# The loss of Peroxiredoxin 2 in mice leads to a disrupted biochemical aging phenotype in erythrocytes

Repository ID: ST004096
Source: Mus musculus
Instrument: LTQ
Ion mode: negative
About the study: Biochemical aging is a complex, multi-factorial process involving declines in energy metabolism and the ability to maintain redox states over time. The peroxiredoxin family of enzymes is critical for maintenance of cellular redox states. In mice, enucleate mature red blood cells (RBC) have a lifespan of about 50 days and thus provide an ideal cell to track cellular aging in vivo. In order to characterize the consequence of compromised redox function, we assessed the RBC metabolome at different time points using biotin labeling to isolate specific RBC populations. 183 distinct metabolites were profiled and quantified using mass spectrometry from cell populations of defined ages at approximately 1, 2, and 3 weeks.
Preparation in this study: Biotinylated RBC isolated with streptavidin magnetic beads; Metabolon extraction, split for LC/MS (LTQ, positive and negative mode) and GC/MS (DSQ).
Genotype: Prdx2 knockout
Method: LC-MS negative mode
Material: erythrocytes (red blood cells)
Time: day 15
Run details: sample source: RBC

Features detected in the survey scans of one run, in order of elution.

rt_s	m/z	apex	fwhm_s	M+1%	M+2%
8	280.6	1.3e3	3	-	-
9	314.9	1.7e3	2	-	-
15	156.2	1.7e3	12	-	-
16	316.8	1.6e3	3	-	-
18	294.7	1.4e3	5	-	-
18	244.4	1.4e3	5	-	-
23	156.3	2.4e3	17	-	-
24	120.3	2.8e3	17	-	-
29	194.9	6.0e3	9	-	-
29	272.8	1.4e3	6	-	-
30	300.9	1.4e3	5	-	-
31	218.1	1.4e3	9	-	-
32	342.8	3.1e3	3	24	-
32	552.8	1.9e3	3	-	-
32	442.9	1.8e3	2	-	-
32	573.0	1.5e3	3	59	-
33	590.8	1.7e3	2	-	-
33	805.2	1.7e3	2	-	-
33	325.0	2.7e3	4	-	-
33	286.9	2.3e3	6	-	-
33	604.8	1.4e3	3	-	-
34	450.8	1.3e4	2	-	-
34	309.0	4.1e3	3	15	-
34	285.1	4.0e3	2	-	-
34	556.8	1.9e3	2	-	-
34	191.0	1.5e4	2	12	-
34	291.1	8.3e3	3	-	-
34	464.0	3.9e3	3	-	-
34	370.9	3.4e3	2	-	-
34	432.9	2.7e3	2	-	-
34	154.1	2.6e3	4	-	-
34	293.1	1.3e3	4	-	-
35	522.0	4.8e3	3	-	-
35	260.7	2.8e3	4	-	-
35	579.1	1.4e3	4	-	-
35	422.1	1.3e3	3	-	-
35	338.1	9.8e3	3	-	-
35	301.0	1.8e3	2	-	-
35	402.0	1.7e3	1	-	-
35	356.1	1.6e3	3	-	-
